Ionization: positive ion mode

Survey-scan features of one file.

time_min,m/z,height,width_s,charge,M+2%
0.08,142.964,1.2e1,2,-,-
0.08,158.006,1.0e1,4,-,-
0.09,159.968,1.1e1,4,-,-
0.10,113.967,5.5e1,24,-,-
0.11,155.008,1.1e1,6,-,-
0.11,185.984,7.1e0,4,-,-
0.19,111.027,8.7e0,5,-,-
0.21,135.950,1.4e1,7,-,-
0.21,195.920,9.1e0,4,-,-
0.21,146.941,7.1e0,10,-,-
0.24,258.895,1.5e1,5,-,-
0.24,142.968,1.4e1,4,-,-
0.24,241.890,1.2e1,5,-,-
0.24,114.971,1.0e1,8,-,-
0.24,107.953,1.0e1,5,-,-
0.25,112.958,8.1e0,4,-,-
0.26,128.951,3.6e1,7,-,-
0.28,102.092,2.2e1,5,-,-
0.30,143.963,2.0e1,5,-,-
0.30,145.932,2.0e1,6,-,-
0.30,158.963,5.3e1,5,-,-
0.32,128.957,3.0e1,6,-,-
0.33,186.960,2.6e1,5,-,-
0.34,114.970,8.1e0,3,-,-
0.34,111.024,8.1e0,4,-,-
0.34,453.782,7.1e0,4,-,-
0.36,135.946,1.3e1,11,-,-
0.36,118.942,1.2e1,7,-,-
0.39,139.966,1.5e1,5,-,-
0.40,130.968,4.1e1,16,-,-
0.40,128.953,3.4e1,21,-,-
0.40,107.952,7.4e0,5,-,-
0.41,155.003,1.5e1,8,-,-
0.43,145.936,2.6e1,4,-,-
0.45,186.959,2.7e1,11,-,-
0.46,195.915,8.1e0,7,-,-
0.48,111.976,1.0e1,6,-,-
0.49,107.954,1.1e1,4,-,-
0.51,145.934,2.4e1,3,-,-
0.51,142.969,1.2e1,6,-,-
0.52,130.970,3.3e1,12,-,-
0.52,118.942,1.5e1,5,-,-
0.53,102.093,2.3e1,2,-,-
0.53,112.960,1.1e1,11,-,-
0.54,155.003,1.6e1,6,-,-
0.55,143.960,2.2e1,14,-,-
0.60,102.092,1.7e1,5,-,-
0.60,135.948,1.3e1,13,-,-
0.62,145.928,2.3e1,4,-,-
0.62,139.965,1.3e1,5,-,-
0.63,114.972,1.0e1,9,-,-
0.63,158.003,8.1e0,5,-,-
0.64,113.966,5.4e1,15,-,-
0.65,143.960,2.0e1,4,-,-
0.67,139.024,7.0e0,5,-,-
0.68,146.170,3.5e1,5,-,-
0.70,296.942,4.5e1,3,-,-
0.70,115.990,2.5e1,4,-,-
0.70,472.830,2.2e1,2,-,-
0.70,514.817,1.5e1,3,-,-
0.70,645.872,1.4e1,3,-,-
0.70,102.025,1.1e1,3,-,-
0.71,255.946,5.8e1,3,-,-
0.71,412.926,5.6e1,3,-,-
0.71,556.861,4.3e1,2,-,-
0.71,123.042,3.8e1,4,-,-
0.71,701.803,3.7e1,4,-,-
0.71,170.068,3.4e1,4,-,-
0.71,116.987,2.7e1,4,-,-
0.71,272.948,2.5e1,3,-,-
0.71,110.266,1.7e1,2,-,-
0.71,497.903,1.7e1,3,-,-
0.71,127.026,1.6e1,4,-,-
0.72,100.026,4.9e1,3,-,-
0.72,555.859,3.3e1,3,-,-
0.72,133.002,2.7e1,4,-,-
0.72,612.905,2.3e1,4,-,-
0.72,131.042,1.4e1,4,-,-
0.72,142.961,1.0e1,4,-,-
0.73,113.970,2.5e1,4,-,-
0.73,203.927,1.9e1,3,-,-
0.74,105.967,1.8e1,2,-,-
0.77,1098.515,5.6e1,3,-,-
0.77,594.744,5.4e1,3,-,-
0.77,989.541,3.9e1,3,-,-
0.78,932.595,6.0e1,4,-,-
0.78,1107.503,3.6e1,3,-,-
0.79,1300.395,6.0e1,2,-,-
0.79,1000.537,5.9e1,2,-,-
0.79,1282.419,5.9e1,3,1,-
0.79,1366.371,5.3e1,2,-,-
0.79,1174.451,4.7e1,3,-,-
0.79,1329.390,3.5e1,3,-,-
0.79,954.552,6.1e1,4,-,-
0.79,1536.307,6.0e1,2,-,-
0.79,1304.374,4.2e1,3,-,-
0.80,534.717,5.8e1,3,-,-
0.82,486.716,5.6e1,3,-,-
0.84,116.037,2.9e1,2,-,-
0.85,149.068,5.0e1,4,-,-
0.85,120.065,4.3e1,3,-,-
0.86,177.066,3.9e1,3,-,-
0.86,145.047,1.8e1,2,-,-
0.87,203.053,4.4e1,3,-,-
0.87,118.087,4.1e1,3,-,-
0.89,105.112,2.0e1,3,-,-
0.89,166.920,1.8e1,5,-,-
0.90,249.041,4.3e1,4,-,-
0.94,712.707,5.6e1,2,-,-
0.94,503.211,3.5e1,3,-,-
0.94,542.140,3.4e1,3,-,-
0.94,104.072,1.4e1,3,-,-
0.94,106.051,1.2e1,5,-,-
0.95,115.041,3.8e1,4,-,-
0.95,133.061,3.7e1,3,-,-
0.95,112.052,3.6e1,3,-,-
0.95,740.158,3.2e1,3,-,-
0.95,134.047,3.1e1,8,-,-
0.95,189.043,2.3e1,4,-,-
0.95,102.054,1.5e1,6,-,-
0.96,476.173,5.9e1,4,-,-
0.96,837.137,4.8e1,4,-,-
0.96,136.064,4.4e1,3,-,-
0.96,264.024,4.3e1,4,-,-
0.96,152.058,3.9e1,3,-,-
0.96,337.080,3.3e1,4,-,-
0.97,531.068,3.5e1,3,-,-
0.98,533.078,1.7e1,3,-,-
0.98,519.015,1.5e1,5,-,-
0.99,530.056,2.0e1,3,-,-
1.00,157.016,3.5e1,9,-,-
1.00,219.027,1.4e1,2,-,-
1.01,104.069,7.1e0,3,-,-
1.01,460.206,3.8e1,3,-,-
1.01,265.017,2.6e1,5,-,-
1.01,241.936,8.5e0,4,-,-
1.03,286.926,1.8e1,5,-,-
1.06,321.962,3.2e1,3,-,-
1.07,230.993,1.9e1,5,-,-
1.07,159.946,1.0e1,3,-,-
1.08,129.021,9.1e0,5,-,-
1.09,115.041,2.3e1,6,-,-
1.09,113.963,2.3e1,6,-,-
1.09,127.035,8.9e0,4,-,-
1.11,205.955,3.2e1,3,-,-
1.12,321.966,5.2e1,4,-,-
1.12,322.969,3.9e1,5,-,-
1.12,393.986,1.5e1,4,-,-
1.12,133.062,1.0e1,6,-,-
1.12,285.920,1.0e1,4,-,-
1.12,306.020,7.1e0,5,-,-
1.12,148.062,3.7e1,9,-,-
1.12,348.077,2.5e1,3,-,-
1.12,139.027,1.3e1,6,-,-
1.12,495.010,1.2e1,5,-,-
1.12,143.955,9.1e0,4,-,-
1.13,147.080,1.7e1,6,-,-
1.13,189.039,1.7e1,6,-,-
1.15,185.008,1.7e1,7,-,-
1.17,115.040,1.7e1,4,-,-
1.17,102.093,1.7e1,11,-,-
1.18,466.006,6.2e0,5,-,-
1.18,130.967,2.2e1,3,-,-
1.18,217.957,8.1e0,3,-,-
1.19,158.967,2.6e1,4,-,-
1.20,396.036,2.0e1,9,-,-
1.22,104.108,4.2e1,7,-,-
1.22,158.962,3.0e1,8,-,-
1.22,114.969,1.4e1,3,-,-
1.23,130.049,2.6e1,8,-,-
1.23,115.044,1.4e1,5,-,-
1.24,128.953,2.4e1,4,-,-
1.24,118.944,7.1e0,6,-,-
1.25,263.024,4.4e1,6,-,-
1.25,127.039,1.2e1,5,-,-
1.26,152.058,4.5e1,3,-,-
1.26,193.931,9.1e0,9,-,-
1.26,174.081,8.1e0,5,-,-
1.28,145.969,1.8e1,6,-,-
1.28,114.975,1.8e1,2,-,-
1.29,102.089,1.3e1,7,-,-
1.29,143.967,1.2e1,5,-,-
1.29,129.017,1.3e1,4,-,-
1.29,203.056,6.7e0,3,-,-
1.30,277.034,5.8e1,6,-,-
1.30,146.094,5.4e1,3,-,-
1.30,486.118,1.5e1,2,-,-
1.30,186.962,1.1e1,9,-,-
1.31,161.093,3.8e1,2,-,-
1.32,124.043,1.9e1,4,-,-
1.32,186.957,1.0e1,6,-,-
1.34,185.009,5.7e1,6,-,-
1.34,143.035,2.3e1,5,-,-
1.35,116.071,8.1e0,7,-,-
1.36,169.015,5.8e1,4,-,-
1.36,130.969,2.2e1,6,-,-
1.36,104.110,1.8e1,7,-,-
1.37,141.961,4.9e1,20,-,-
1.37,113.967,2.7e1,8,-,-
1.38,125.022,1.2e1,4,-,-
1.39,158.965,2.7e1,5,-,-
1.39,227.021,1.3e1,5,-,-
1.40,157.018,1.6e1,8,-,-
1.40,134.043,9.1e0,4,-,-
1.40,155.006,9.1e0,4,-,-
1.41,128.955,1.8e1,6,-,-
1.41,467.996,8.1e0,7,-,-
1.42,143.965,1.3e1,5,-,-
1.42,111.026,1.1e1,4,-,-
1.42,152.059,9.1e0,9,-,-
1.43,348.070,3.8e1,3,-,-
1.43,128.950,2.1e1,5,-,-
1.43,191.016,1.2e1,5,-,-
1.43,112.962,7.1e0,5,-,-
1.44,104.056,2.8e1,5,-,-
1.44,118.949,8.1e0,5,-,-
1.46,320.142,1.8e1,3,-,-
1.46,453.968,9.1e0,4,-,-
1.47,222.067,5.9e1,3,-,-
1.47,123.010,3.1e1,3,-,-
1.47,148.059,1.8e1,4,-,-
1.47,452.994,1.8e1,5,-,-
1.48,189.127,3.1e1,6,-,-
1.48,228.051,2.2e1,3,-,-
1.48,102.093,2.1e1,6,-,-
1.48,323.086,1.7e1,4,-,-
1.48,643.164,1.2e1,3,-,-
1.48,423.011,1.1e1,3,-,-
1.49,215.018,6.0e1,4,-,-
1.49,442.984,4.4e1,3,-,-
1.49,175.029,3.7e1,4,-,-
1.49,406.155,3.4e1,3,-,-
1.50,147.032,5.4e1,2,-,-
1.50,433.977,1.4e1,4,-,-
1.51,346.129,2.6e1,3,-,-
1.51,116.076,1.0e1,6,-,-
1.51,314.985,8.1e0,3,-,-
1.51,263.960,3.5e1,5,-,-
1.51,335.946,3.0e1,3,-,-
1.52,115.040,8.1e0,4,-,-
1.53,201.958,3.5e1,7,-,-
1.53,154.994,6.7e0,5,-,-
1.56,113.967,4.0e1,8,-,-
1.56,130.969,3.4e1,3,-,-
1.56,158.964,3.3e1,7,-,-
1.56,115.966,7.1e0,3,-,-
1.57,130.050,3.4e1,8,-,-
1.57,142.968,7.1e0,5,-,-
1.62,228.971,2.7e1,4,-,-
1.62,292.135,1.5e1,6,-,-
1.63,102.093,1.6e1,4,-,-
1.63,385.091,1.0e1,4,-,-
1.65,166.066,3.3e1,5,-,-
1.65,114.973,1.7e1,4,-,-
1.67,182.082,2.0e1,6,-,-
1.67,538.140,7.1e0,4,-,-
1.68,135.950,8.1e0,8,-,-
1.69,229.157,8.1e0,4,-,-
1.70,643.176,2.3e1,8,-,-
1.71,112.961,1.2e1,4,-,-
1.72,145.931,1.4e1,5,-,-
1.72,291.956,6.3e0,3,-,-
1.73,322.594,2.3e1,7,-,-
1.73,113.964,2.8e1,8,-,-
1.73,323.080,1.5e1,5,-,-
1.75,130.052,2.3e1,9,-,-
1.75,156.963,8.1e0,4,-,-
1.76,115.962,1.1e1,3,-,-
1.77,322.587,1.7e1,4,-,-
1.78,102.090,1.9e1,4,-,-
1.78,139.015,1.1e1,3,-,-
1.78,117.936,2.1e1,5,-,-
1.78,143.964,1.5e1,6,-,-
1.78,189.047,8.1e0,6,-,-
1.79,141.962,6.0e1,8,-,-
1.80,186.958,1.2e1,3,-,-
1.81,330.068,5.7e1,4,-,-
1.81,155.020,8.5e0,3,-,-
1.83,129.016,7.1e0,9,-,-
1.84,158.962,4.8e1,22,-,-
1.84,130.966,2.3e1,9,-,-
1.86,166.061,5.2e1,4,-,-
1.86,229.158,3.6e1,5,-,-
1.87,334.042,9.1e0,4,-,-
1.88,615.162,3.9e1,3,-,-
1.88,130.051,3.7e1,5,-,-
1.88,409.093,1.3e1,5,-,-
1.89,213.984,3.3e1,4,-,-
1.89,112.962,7.1e0,6,-,-
1.89,173.966,7.1e0,4,-,-
1.89,152.057,5.0e1,3,-,-
1.89,450.199,8.1e0,3,-,-
1.90,182.984,8.5e0,5,-,-
1.91,170.047,4.3e1,3,-,-
1.91,221.099,1.2e1,3,-,-
1.93,158.964,4.8e1,8,-,-
1.93,142.050,2.1e1,2,-,-
1.93,145.935,1.5e1,7,-,-
1.94,114.972,9.1e0,4,-,-
1.95,398.202,1.2e1,3,-,-
1.96,260.164,2.4e1,3,-,-
1.96,193.925,7.1e0,6,-,-
1.98,229.156,2.1e1,4,-,-
2.00,141.958,5.7e1,7,-,-
2.00,102.094,1.6e1,10,-,-
2.02,156.967,1.0e1,6,-,-
2.03,258.145,1.8e1,4,-,-
2.05,117.937,1.4e1,3,-,-
2.07,128.954,3.5e1,17,-,-
2.07,229.158,2.1e1,3,-,-
2.08,111.021,1.3e1,3,-,-
2.08,202.948,7.1e0,4,-,-
2.10,307.084,1.4e1,4,-,-
2.11,113.964,4.7e1,4,-,-
2.11,100.511,8.1e0,4,-,-
2.11,139.023,8.1e0,4,-,-
2.12,102.095,1.5e1,7,-,-
2.14,155.001,1.5e1,7,-,-
2.14,241.160,1.1e1,5,-,-
2.15,145.933,1.3e1,6,-,-
2.15,115.957,7.1e0,5,-,-
2.16,143.960,8.1e0,3,-,-
2.16,141.962,5.9e1,8,-,-
2.17,145.049,9.6e0,4,-,-
2.20,130.969,4.3e1,26,-,-
2.21,307.077,1.3e1,5,-,-
2.22,568.142,2.2e1,4,-,-
2.22,110.021,8.1e0,8,-,-
2.23,112.959,1.4e1,5,-,-
2.23,139.023,9.1e0,4,-,-
2.26,111.022,1.9e1,4,-,-
2.28,159.966,8.1e0,6,-,-
2.30,538.136,3.9e1,4,-,-
2.30,140.047,1.1e1,4,-,-
2.31,143.963,8.1e0,4,-,-
2.32,114.970,1.2e1,5,-,-
2.33,307.082,7.1e0,4,-,-
2.35,283.128,2.3e1,3,-,-
2.35,286.161,8.1e0,5,-,-
2.36,130.013,8.4e0,4,-,-
2.37,158.005,1.5e1,9,-,-
2.38,166.092,6.7e0,7,-,-
2.38,459.220,1.1e1,4,-,-
2.38,162.026,6.3e0,4,-,-
2.39,115.972,1.0e1,4,-,-
2.40,111.981,9.2e0,5,-,-
2.41,100.509,7.1e0,6,-,-
2.43,179.048,1.2e1,3,-,-
2.43,120.078,1.0e1,6,-,-
2.44,141.960,5.4e1,38,-,-
2.46,186.959,2.1e1,8,-,-
2.46,102.092,1.8e1,23,-,-
2.46,281.112,1.2e1,2,-,-
2.46,117.938,1.1e1,6,-,-
2.47,112.958,1.1e1,7,-,-
2.49,338.107,9.3e0,5,-,-
2.50,215.146,7.1e0,4,-,-
2.53,145.936,1.2e1,3,-,-
2.55,149.063,5.2e1,3,-,-
2.56,107.052,2.1e1,3,-,-
2.58,128.954,3.9e1,9,-,-
2.60,142.961,7.1e0,4,-,-
2.63,102.093,1.7e1,5,-,-
2.66,370.005,2.8e1,2,-,-
2.66,249.130,2.1e1,3,-,-
2.66,227.107,9.1e0,3,-,-
2.67,130.967,4.6e1,21,-,-
2.68,186.958,2.8e1,10,-,-
2.68,115.959,1.1e1,8,-,-
2.70,111.021,2.2e1,26,-,-
2.70,112.018,7.1e0,6,-,-
2.71,404.150,4.8e1,4,-,-
2.71,308.093,4.4e1,3,-,-
2.71,154.998,1.4e1,7,-,-
2.71,142.974,1.1e1,3,-,-
2.72,130.006,7.1e0,5,-,-
2.75,116.070,7.1e0,3,-,-
2.77,115.965,9.1e0,3,-,-
2.77,117.934,9.0e0,5,-,-
2.77,114.968,8.0e0,4,-,-
2.78,260.168,2.6e1,2,-,-
2.79,516.224,1.2e1,5,-,-
2.79,322.215,1.2e1,3,-,-
2.81,130.970,4.2e1,13,-,-
2.81,102.091,1.9e1,7,-,-
2.81,171.142,7.1e0,5,-,-
2.85,233.153,5.2e1,4,-,-
2.88,158.002,1.9e1,7,-,-
2.90,231.176,3.2e1,3,-,-
2.90,111.020,2.1e1,15,-,-
2.90,110.017,1.3e1,3,-,-
2.92,117.935,1.0e1,8,-,-
2.93,229.156,2.0e1,2,-,-
2.93,135.105,1.7e1,3,-,-
2.93,186.958,2.5e1,8,-,-
2.93,154.998,2.1e1,3,-,-
2.93,158.010,1.9e1,4,-,-
2.95,186.953,2.2e1,8,-,-
2.95,116.073,7.1e0,4,-,-
2.97,359.215,7.1e0,3,-,-
